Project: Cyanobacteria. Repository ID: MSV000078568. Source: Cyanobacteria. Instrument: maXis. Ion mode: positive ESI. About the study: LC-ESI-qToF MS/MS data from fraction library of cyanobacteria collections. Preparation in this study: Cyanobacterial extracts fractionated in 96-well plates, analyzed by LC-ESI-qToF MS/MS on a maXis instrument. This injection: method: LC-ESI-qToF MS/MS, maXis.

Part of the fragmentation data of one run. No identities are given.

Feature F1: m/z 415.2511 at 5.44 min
major (over 20%): 97.061, 109.094, 127.141, 133.062, 147.086, 168.007, 173.136, 174.098, 205.125, 217.053, 229.072, 270.861, 279.955, 281.141, 297.784, 303.124, 309.229, 311.217, 325.385, 336.249, 339.663, 347.165, 349.412, 355.886, 358.357, 368.299, 369.872, 371.160, 372.879, 377.154, 378.291, 388.149, 395.164, 398.900, 412.704, 413.296

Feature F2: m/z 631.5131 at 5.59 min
major (over 20%): 318.239, 319.243 | minor (up to 20%): 320.240, 336.251

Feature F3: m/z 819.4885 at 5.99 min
major (over 20%): 421.232, 422.234 | minor (up to 20%): 221.056, 321.142

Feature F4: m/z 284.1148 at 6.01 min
major (over 20%): 117.086, 137.131, 157.105, 165.072, 171.118, 182.128, 195.033, 200.159, 205.134, 226.218, 231.148, 237.129, 241.096, 243.234, 259.111, 260.137, 261.156, 264.240, 265.189, 265.250, 267.222, 268.179, 270.145, 277.098

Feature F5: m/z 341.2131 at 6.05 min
major (over 20%): 141.127, 197.082, 207.754, 229.119, 243.979, 255.201, 260.921, 262.038, 283.198, 290.904, 295.919, 302.900, 316.900, 321.243, 331.206, 338.872, 339.190, 339.249, 339.285 | minor (up to 20%): 107.083, 141.092, 161.094, 161.132, 171.131, 196.124, 229.167, 237.166, 240.964, 247.020, 278.113, 279.203, 292.117, 296.292, 297.184, 298.087, 300.994

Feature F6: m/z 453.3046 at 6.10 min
major (over 20%): 120.042, 123.116, 155.075, 162.004, 163.039, 202.217, 231.039, 249.129, 253.135, 259.012, 265.160, 288.150, 319.069, 337.257, 339.183, 341.227, 343.865, 350.209, 355.139, 357.198, 361.140, 371.143, 371.306, 373.861, 390.191, 393.153, 405.282, 411.303, 413.890, 414.875, 420.166, 420.848, 422.863, 429.421, 442.763, 451.278

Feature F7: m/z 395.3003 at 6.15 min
major (over 20%): 95.083, 111.110, 131.083, 145.096, 155.100, 159.115, 163.109, 169.099, 183.116, 185.130, 191.103, 195.112, 196.118, 197.132, 203.179, 209.130, 219.164, 223.144, 235.144, 239.144, 239.176, 251.179, 255.174, 285.180, 293.186, 349.286, 350.287, 352.270, 359.270, 365.244, 366.278, 367.298, 377.282, 378.281, 380.272, 393.277

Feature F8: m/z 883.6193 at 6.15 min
major (over 20%): 453.296, 454.299 | minor (up to 20%): 455.305, 494.330

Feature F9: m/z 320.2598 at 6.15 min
major (over 20%): 320.255 | minor (up to 20%): 130.074, 151.096, 161.127, 167.114, 175.114, 180.983, 187.107, 205.157, 207.169, 217.159, 223.175, 224.166, 238.170, 241.007, 265.170, 275.940, 276.936, 277.278, 285.225, 287.252, 300.207, 301.678, 305.253, 318.232

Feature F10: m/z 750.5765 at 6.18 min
major (over 20%): 320.254, 321.257, 451.275, 453.295, 454.298 | minor (up to 20%): 274.227, 282.120, 309.181, 318.234, 319.251, 322.268, 323.264, 330.175, 335.097, 336.235, 383.108, 394.343, 433.267, 437.406, 449.283, 450.275, 455.304, 457.284, 469.305, 470.267, 471.338, 480.251, 494.316, 494.709, 497.280, 504.147, 511.008, 531.245, 637.096, 659.745, 669.701

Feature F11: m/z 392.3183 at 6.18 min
major (over 20%): 105.070, 131.100, 149.128, 150.102, 155.087, 157.085, 159.082, 159.116, 161.128, 170.107, 179.085, 181.074, 203.075, 203.160, 205.057, 209.131, 210.124, 221.126, 222.141, 238.165, 247.139, 251.943, 253.199, 277.192, 280.209, 288.110, 341.136, 349.153, 349.286, 359.262, 359.325, 360.275, 365.241, 377.291, 378.293, 392.316

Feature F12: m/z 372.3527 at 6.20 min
major (over 20%): 319.298, 336.325, 337.310, 354.334, 355.322 | minor (up to 20%): 111.078, 111.115, 125.128, 133.058, 133.101, 135.113, 139.145, 147.117, 171.172, 178.161, 191.174, 193.150, 199.183, 205.194, 212.227, 219.210, 228.195, 235.200, 238.237, 250.224, 256.229, 263.232, 270.021, 299.153, 309.031, 309.318, 318.863, 320.298, 337.418, 338.313, 356.329

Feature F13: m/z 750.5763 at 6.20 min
major (over 20%): 320.253, 321.257, 451.278, 453.293 | minor (up to 20%): 145.000, 159.074, 213.165, 270.168, 281.169, 282.130, 318.209, 320.332, 322.259, 322.284, 363.197, 394.309, 412.293, 429.330, 434.273, 451.340, 452.282, 454.298, 455.304, 455.366, 458.297, 474.293, 483.300, 528.761, 555.738, 566.943, 574.288, 612.238, 654.826, 706.532, 707.194, 709.360

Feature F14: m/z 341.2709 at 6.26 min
major (over 20%): 95.078, 163.154, 170.792, 173.123, 181.970, 201.052, 206.110, 210.208, 225.076, 229.107, 230.954, 232.123, 253.922, 255.141, 257.100, 265.189, 267.092, 296.899, 297.074, 300.894, 301.096, 301.322, 303.125, 309.104, 336.074, 339.196, 339.244, 339.744

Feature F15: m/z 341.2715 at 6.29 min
major (over 20%): 128.016, 248.031, 297.753, 326.330, 339.189, 339.247

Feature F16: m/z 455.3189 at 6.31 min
major (over 20%): 127.074, 301.219, 389.146, 401.717, 417.312, 435.855, 439.338, 452.265, 453.297 | minor (up to 20%): 141.087, 173.097, 192.993, 221.222, 276.205, 277.178, 286.865, 313.286, 335.859, 382.890, 386.184, 387.245, 397.289, 415.196, 415.269, 426.190, 435.302, 439.144, 439.269

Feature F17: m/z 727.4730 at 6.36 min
major (over 20%): 130.997, 165.087, 181.944, 207.106, 279.204, 313.269, 317.153, 341.257, 372.343, 412.165, 415.395, 423.233, 429.187, 432.281, 437.190, 439.320, 443.158, 451.336, 452.271, 453.288, 483.218, 487.296, 517.278, 571.251, 616.260, 628.266, 629.893, 637.750, 658.811, 667.165, 676.378, 678.907, 686.124, 709.235, 711.452, 721.275

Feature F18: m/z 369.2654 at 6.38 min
major (over 20%): 350.268, 369.260 | minor (up to 20%): 99.080, 105.064, 113.057, 125.931, 134.102, 137.050, 140.915, 143.078, 162.994, 167.001, 175.141, 177.018, 179.138, 191.142, 193.159, 202.064, 231.218, 232.925, 253.174, 283.065, 283.262, 290.154, 294.100, 319.292, 327.216, 334.260, 337.305, 351.274, 352.325, 354.330, 355.065, 355.318, 367.244, 367.676

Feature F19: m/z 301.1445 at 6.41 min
major (over 20%): 93.068, 95.083, 125.137, 131.083, 135.053, 135.114, 150.947, 159.115, 161.100, 161.129, 162.048, 173.131, 180.997, 205.154, 208.087, 219.034, 221.131, 225.124, 231.030, 231.133, 239.188, 240.248, 245.078, 248.907, 255.211, 258.270, 258.292, 259.176, 264.239, 271.082, 283.145, 283.206, 284.198, 288.134, 298.310, 299.164

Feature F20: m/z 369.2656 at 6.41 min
major (over 20%): 139.078, 208.903, 231.209, 258.276, 262.899, 297.177, 301.143, 301.198, 302.149, 336.246, 337.305, 340.133, 345.200, 351.272, 354.338, 355.320

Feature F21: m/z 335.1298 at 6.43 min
major (over 20%): 107.066, 151.093, 193.098, 206.113, 207.111, 257.090, 257.243, 258.289, 285.178, 287.138, 290.171, 290.992, 300.670, 318.241, 327.933

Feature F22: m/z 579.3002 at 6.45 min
major (over 20%): 301.139, 302.142 | minor (up to 20%): 197.126, 226.955, 242.911, 297.242, 301.257, 303.142, 305.176, 306.126, 320.247, 335.123, 341.246, 342.171, 418.247, 490.807, 497.999, 514.763, 537.285, 541.274, 577.312, 577.350

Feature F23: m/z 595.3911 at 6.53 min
major (over 20%): 111.038, 153.020, 187.045, 199.113, 200.094, 230.114, 231.115, 242.920, 243.119, 245.147, 249.036, 252.275, 254.096, 261.147, 284.110, 317.117, 320.251, 329.160, 332.773, 336.860, 340.185, 343.231, 373.123, 391.266, 418.406, 438.231, 465.170, 469.870, 475.430, 485.364, 507.330, 510.277, 542.896, 571.036, 579.294, 592.451

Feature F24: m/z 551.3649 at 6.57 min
major (over 20%): 98.985, 111.953, 155.033, 155.068, 170.092, 171.061, 184.100, 199.093, 199.146, 214.113, 216.092, 233.940, 259.211, 262.922, 279.163, 293.108, 297.246, 303.160, 321.245, 336.133, 359.074, 363.660, 383.205, 426.215, 437.298, 449.777, 454.292, 465.244, 465.664, 466.248, 484.829, 504.818, 514.212, 515.278, 548.337, 548.396

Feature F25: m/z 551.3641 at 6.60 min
major (over 20%): 112.009, 155.065, 156.076, 166.093, 185.071, 198.091, 222.135, 241.069, 244.169, 254.115, 261.027, 295.190, 297.132, 300.925, 303.152, 303.180, 320.343, 325.267, 396.178, 401.042, 415.037, 415.066, 420.166, 421.857, 426.222, 450.874, 457.802, 465.239, 468.800, 507.204, 521.836, 525.799, 534.327, 549.232, 549.349, 549.468

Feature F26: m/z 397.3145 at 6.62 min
major (over 20%): 132.952, 133.104, 145.096, 148.121, 159.114, 185.087, 199.147, 201.168, 211.143, 229.070, 231.202, 238.169, 267.171, 284.191, 285.174, 301.137, 309.265, 319.227, 351.306, 355.300, 361.275, 369.312, 379.299, 380.298, 381.313 | minor (up to 20%): 109.065, 139.108, 149.094, 158.926, 181.068, 194.108, 209.136, 248.162, 298.268, 311.275, 362.320

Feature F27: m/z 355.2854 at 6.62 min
major (over 20%): 353.266 | minor (up to 20%): 99.985, 125.098, 131.083, 148.118, 172.012, 205.082, 213.868, 216.935, 226.103, 227.125, 241.115, 251.128, 257.115, 294.871, 295.275, 310.200, 317.173, 321.219, 353.207

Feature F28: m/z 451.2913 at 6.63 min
major (over 20%): 267.099, 435.284 | minor (up to 20%): 124.119, 147.078, 191.108, 216.145, 218.074, 235.162, 254.080, 269.118, 281.112, 282.125, 298.193, 322.194, 323.149, 323.224, 333.702, 335.155, 349.174, 363.197, 372.211, 389.095, 389.228, 393.232, 393.769, 397.304, 415.235, 416.250, 421.276, 431.303, 434.297, 435.360, 436.291, 439.456, 448.270, 451.288

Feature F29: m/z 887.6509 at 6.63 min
major (over 20%): 455.311, 456.315 | minor (up to 20%): 457.316, 458.317, 887.638

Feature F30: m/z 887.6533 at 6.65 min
major (over 20%): 455.311, 456.313 | minor (up to 20%): 457.315

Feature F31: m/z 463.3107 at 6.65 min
major (over 20%): 127.031, 149.128, 155.068, 156.076, 171.068, 171.110, 186.082, 188.077, 200.108, 206.997, 211.066, 215.078, 219.096, 253.103, 261.091, 263.080, 269.187, 271.202, 293.124, 297.115, 325.138, 325.324, 336.165, 337.162, 378.222, 392.187, 394.322, 397.776, 398.030, 403.177, 405.238, 408.217, 410.258, 421.207, 423.330, 453.354

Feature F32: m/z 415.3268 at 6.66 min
major (over 20%): 95.084, 107.084, 173.094, 185.129, 187.107, 191.104, 219.206, 267.172, 297.257, 351.300, 369.313, 370.318, 379.296, 395.295, 397.307, 398.311, 413.307 | minor (up to 20%): 133.098, 145.099, 147.112, 149.129, 153.092, 157.096, 169.097, 171.076, 174.130, 181.097, 183.116, 211.065, 231.209, 257.230, 285.183, 335.271, 337.230, 353.197, 355.301

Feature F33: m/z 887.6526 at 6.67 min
major (over 20%): 455.311, 456.313 | minor (up to 20%): 457.322

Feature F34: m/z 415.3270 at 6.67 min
major (over 20%): 106.072, 133.097, 219.209, 238.168, 249.166, 297.183, 351.301, 361.287, 369.313, 370.316, 379.297, 380.303, 395.339, 397.308, 398.312, 413.305 | minor (up to 20%): 107.084, 143.080, 149.128, 153.088, 155.081, 159.117, 203.179, 205.194, 207.203, 224.151, 225.168, 237.165, 267.172, 298.263, 311.119, 337.232, 368.301, 387.322, 389.272, 413.777

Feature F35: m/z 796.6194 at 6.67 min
major (over 20%): 364.277, 455.313, 456.313 | minor (up to 20%): 116.993, 186.131, 193.142, 262.180, 291.128, 323.088, 359.681, 360.217, 363.189, 364.332, 365.217, 365.284, 366.203, 367.283, 375.251, 413.223, 441.271, 446.225, 453.301, 471.285, 483.304, 492.329, 496.343, 502.785, 554.350, 646.823, 650.691, 664.836, 669.190, 684.778, 784.809, 786.432, 792.545

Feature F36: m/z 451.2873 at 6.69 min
major (over 20%): 149.135, 175.069, 196.102, 196.152, 223.067, 231.054, 231.178, 254.089, 255.093, 257.103, 273.018, 282.118, 283.057, 283.114, 297.139, 305.239, 307.196, 332.860, 335.028, 337.239, 338.227, 339.296, 342.250, 343.227, 373.264, 386.148, 391.151, 395.283, 407.200, 428.366, 433.182, 433.278, 434.273, 435.278, 436.278, 437.292

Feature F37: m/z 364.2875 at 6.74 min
major (over 20%): 234.144 | minor (up to 20%): 127.018, 149.087, 193.144, 194.112, 204.141, 206.148, 223.062, 223.151, 235.147, 236.149, 286.303, 305.145, 325.235, 338.187, 346.268, 347.276, 362.303

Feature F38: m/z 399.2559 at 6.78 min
major (over 20%): 399.251 | minor (up to 20%): 109.063, 121.065, 130.049, 133.084, 141.090, 148.119, 157.045, 177.111, 180.088, 182.102, 193.196, 203.144, 211.058, 221.187, 225.127, 271.155, 271.193, 272.150, 276.106, 299.191, 300.191, 361.291, 363.292, 367.249, 367.279, 373.004, 373.223, 378.788, 379.298, 380.295, 382.162, 382.206, 396.326, 397.235, 397.303

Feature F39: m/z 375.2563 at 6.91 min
major (over 20%): 121.099, 131.084, 133.087, 135.079, 135.114, 145.116, 149.096, 151.115, 155.031, 159.077, 161.128, 162.093, 170.023, 175.146, 185.136, 186.134, 195.124, 199.146, 201.161, 203.140, 225.064, 233.025, 243.172, 255.227, 257.189, 257.234, 267.212, 283.205, 285.218, 286.228, 314.923, 325.163, 325.188, 331.210, 354.367, 359.263

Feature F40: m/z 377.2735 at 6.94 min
major (over 20%): 195.120, 375.251 | minor (up to 20%): 119.080, 133.117, 155.095, 159.118, 163.157, 173.095, 179.082, 187.151, 189.119, 189.163, 193.068, 195.058, 221.128, 222.910, 254.874, 255.189, 261.163, 271.170, 276.122, 277.238, 286.214, 287.148, 295.187, 298.273, 299.277, 301.229, 317.135, 328.225, 338.202, 341.905, 359.184, 361.292, 375.156, 375.306
